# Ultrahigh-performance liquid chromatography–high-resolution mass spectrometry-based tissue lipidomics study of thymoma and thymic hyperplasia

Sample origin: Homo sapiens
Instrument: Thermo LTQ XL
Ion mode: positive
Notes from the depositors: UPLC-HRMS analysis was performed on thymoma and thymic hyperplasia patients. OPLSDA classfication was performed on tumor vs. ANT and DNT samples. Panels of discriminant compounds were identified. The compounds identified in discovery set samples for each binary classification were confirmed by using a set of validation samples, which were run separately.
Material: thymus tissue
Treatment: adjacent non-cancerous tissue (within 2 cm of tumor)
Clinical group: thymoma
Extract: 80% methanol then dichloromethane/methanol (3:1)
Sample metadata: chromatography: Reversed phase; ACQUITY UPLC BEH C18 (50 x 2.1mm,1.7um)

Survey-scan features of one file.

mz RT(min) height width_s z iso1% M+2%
102.127 0.05 3.1e5 5 - - -
102.127 0.15 3.2e5 3 - - -
102.127 0.16 3.4e5 14 - - -
174.160 0.22 8.5e4 8 - - -
102.127 0.24 3.3e5 5 - - -
102.127 0.30 3.5e5 5 - - -
102.127 0.37 3.7e5 9 - - -
429.404 0.43 1.1e5 25 1 13 -
174.160 0.45 9.1e4 5 - - -
145.169 0.45 8.0e4 16 - - -
102.127 0.47 6.2e5 9 - - -
104.106 0.47 1.1e5 3 - - -
296.214 0.48 1.5e6 5 2 34 -
375.261 0.48 4.0e5 4 2 41 -
591.421 0.50 5.4e5 5 1 20 2
104.106 0.52 4.9e6 4 1 5 -
150.112 0.52 3.5e5 4 - - -
204.123 0.52 2.1e5 5 - - -
388.253 0.52 1.3e5 5 1 10 -
162.112 0.52 1.3e5 6 - - -
106.086 0.52 1.2e5 5 - - -
432.279 0.52 9.2e4 5 1 11 -
148.096 0.52 9.2e4 4 - - -
130.159 0.53 3.2e6 5 1 8 -
118.086 0.53 3.6e5 7 - - -
139.050 0.53 3.0e5 6 1 2 -
292.181 0.53 2.7e5 5 1 9 -
344.227 0.53 1.7e5 5 1 7 -
317.241 0.53 1.6e5 4 - - -
300.201 0.53 1.3e5 4 - - -
116.070 0.53 1.2e5 7 - - -
261.131 0.53 1.1e5 5 - - -
218.211 0.55 7.1e6 6 1 13 -
104.106 0.55 4.7e6 4 1 5 -
262.238 0.55 4.1e6 6 1 15 -
102.127 0.55 3.0e6 4 1 6 -
306.264 0.55 8.4e5 6 1 10 -
316.270 0.55 3.9e5 4 1 8 -
158.964 0.55 3.4e5 5 - - -
132.101 0.55 3.0e5 8 1 3 -
235.181 0.55 2.6e5 5 1 6 -
356.185 0.55 2.6e5 5 1 10 -
275.212 0.55 2.1e5 5 1 6 -
174.185 0.55 1.7e5 5 1 6 -
303.239 0.55 1.1e5 4 - - -
174.938 0.55 1.0e5 5 - - -
340.157 0.55 9.5e4 5 1 12 19
256.176 0.55 8.2e4 5 - - -
334.295 0.56 7.2e5 5 1 9 -
287.244 0.56 7.1e5 4 1 8 4
257.222 0.56 2.9e5 5 - - -
273.228 0.56 1.4e5 4 - - -
246.243 0.58 6.2e6 5 1 15 -
290.269 0.58 3.6e6 5 1 15 -
244.191 0.58 4.1e5 5 1 4 -
544.361 0.58 3.1e5 4 1 14 -
216.196 0.58 2.3e5 5 1 4 5
250.178 0.58 2.2e5 4 - - -
202.216 0.58 1.3e5 5 - - -
230.175 0.58 1.1e5 5 - - -
404.207 0.59 7.4e5 5 1 10 -
214.180 0.59 3.6e5 5 1 4 -
273.254 0.59 3.4e5 5 - - -
474.258 0.59 2.0e5 4 1 13 -
239.212 0.59 1.1e5 5 - - -
266.152 0.59 9.3e4 5 - - -
228.196 0.61 2.6e6 5 1 12 -
453.167 0.61 1.9e6 5 1 15 3
437.192 0.61 3.7e5 6 1 10 6
240.196 0.61 8.4e4 5 - - -
867.372 0.62 7.7e5 4 1 33 9
100.075 0.62 4.3e5 11 - - -
432.238 0.64 1.8e7 6 1 27 3
362.326 0.64 3.8e6 7 1 19 1
415.211 0.64 2.6e6 6 1 18 1
406.351 0.64 1.6e5 6 1 17 -
274.274 0.65 3.6e7 6 1 18 1
318.300 0.65 1.7e7 7 1 20 1
460.269 0.65 7.5e6 9 1 28 2
688.479 0.65 2.2e6 5 1 31 4
846.440 0.65 4.0e5 4 1 39 12
732.501 0.65 1.8e5 5 1 44 -
644.450 0.67 3.9e5 5 1 29 4
488.298 0.67 1.3e5 9 1 28 -
230.248 0.68 1.3e6 6 1 9 -
286.310 0.70 2.8e5 5 1 10 -
256.263 0.71 1.9e5 4 1 9 -
390.357 0.73 1.3e6 5 1 19 -
272.259 0.73 1.0e6 5 1 12 -
294.206 0.73 2.4e5 5 1 10 -
346.331 0.74 6.4e6 6 1 23 1
616.176 0.74 3.2e6 6 1 38 3
302.305 0.76 1.1e7 5 1 20 1
206.096 0.76 1.7e5 4 1 5 -
258.279 0.77 6.0e5 5 1 13 -
102.127 0.77 3.0e5 5 - - -
366.299 0.77 1.5e5 6 1 15 -
296.258 0.79 1.7e5 5 1 13 -
500.276 0.79 1.3e5 5 1 18 -
476.275 0.79 9.7e4 5 1 14 -
